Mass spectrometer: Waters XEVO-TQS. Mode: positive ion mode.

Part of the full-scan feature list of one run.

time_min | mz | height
17.63 | 88.787 | 9.2e6
17.63 | 123.094 | 8.7e6
17.63 | 355.176 | 8.6e6
17.63 | 176.922 | 7.6e6
17.63 | 400.428 | 7.0e6
17.64 | 194.844 | 7.6e6
17.64 | 194.908 | 7.4e6
17.66 | 304.036 | 1.0e7
17.66 | 135.959 | 8.6e6
17.66 | 255.200 | 8.4e6
17.66 | 254.816 | 7.9e6
17.66 | 326.694 | 7.7e6
17.66 | 109.269 | 7.7e6
17.66 | 261.217 | 7.5e6
17.68 | 353.384 | 9.5e6
17.68 | 399.980 | 8.3e6
17.68 | 261.153 | 8.3e6
17.68 | 82.835 | 7.8e6
17.69 | 149.528 | 9.6e6
17.69 | 400.044 | 9.3e6
17.69 | 260.961 | 8.9e6
17.69 | 325.478 | 7.5e6
17.69 | 400.364 | 7.3e6
17.71 | 150.168 | 9.6e6
17.71 | 104.916 | 8.6e6
17.71 | 82.963 | 8.6e6
17.71 | 283.619 | 8.1e6
17.71 | 135.063 | 7.7e6
17.71 | 149.400 | 7.6e6
17.73 | 279.394 | 8.7e6
17.73 | 427.886 | 8.6e6
17.73 | 82.707 | 8.5e6
17.73 | 123.222 | 8.2e6
17.73 | 83.027 | 7.9e6
17.73 | 56.913 | 7.8e6
17.74 | 122.774 | 9.1e6
17.74 | 304.292 | 8.8e6
17.74 | 261.025 | 8.7e6
17.74 | 400.300 | 8.4e6
17.74 | 254.944 | 7.9e6
17.76 | 303.908 | 8.2e6
17.76 | 568.250 | 7.8e6
17.78 | 147.224 | 8.7e6
17.78 | 568.057 | 7.4e6
17.78 | 367.785 | 7.4e6
17.78 | 568.185 | 7.2e6
17.80 | 303.972 | 9.0e6
17.80 | 551.096 | 8.6e6
17.80 | 540.087 | 8.3e6
17.80 | 326.822 | 7.8e6
17.80 | 110.933 | 7.7e6
17.81 | 149.592 | 1.0e7
17.81 | 147.160 | 1.0e7
17.81 | 366.633 | 8.9e6
17.81 | 122.710 | 8.8e6
17.81 | 105.812 | 8.4e6
17.81 | 134.871 | 8.2e6
17.81 | 122.838 | 8.1e6
17.83 | 149.656 | 1.0e7
17.83 | 368.490 | 7.8e6
17.85 | 400.108 | 9.4e6
17.85 | 255.136 | 8.7e6
17.85 | 375.082 | 8.4e6
17.85 | 393.195 | 8.2e6
17.85 | 146.520 | 7.6e6
17.85 | 176.986 | 7.5e6
17.85 | 255.200 | 7.3e6
17.86 | 90.707 | 9.8e6
17.86 | 89.171 | 9.6e6
17.86 | 83.027 | 9.3e6
17.86 | 540.407 | 8.4e6
17.86 | 104.724 | 8.3e6
17.86 | 57.041 | 7.7e6
17.86 | 123.222 | 7.3e6
17.86 | 796.364 | 7.2e6
17.88 | 540.279 | 1.0e7
17.88 | 80.722 | 1.0e7
17.88 | 304.356 | 8.8e6
17.88 | 82.771 | 8.7e6
17.88 | 553.400 | 8.2e6
17.88 | 71.250 | 8.1e6
17.88 | 182.235 | 8.0e6
17.88 | 82.963 | 8.0e6
17.88 | 106.132 | 7.7e6
17.90 | 352.680 | 8.6e6
17.90 | 551.224 | 8.2e6
17.91 | 304.100 | 9.4e6
17.91 | 531.895 | 9.3e6
17.91 | 109.205 | 9.3e6
17.91 | 255.008 | 8.0e6
17.91 | 88.659 | 7.9e6
17.91 | 563.385 | 7.7e6
17.95 | 261.089 | 9.6e6
17.95 | 182.043 | 8.0e6
17.95 | 428.206 | 7.8e6
17.96 | 68.946 | 1.1e7
17.96 | 550.968 | 9.4e6
17.96 | 261.025 | 8.7e6
17.96 | 224.542 | 8.2e6
17.98 | 68.754 | 9.5e6
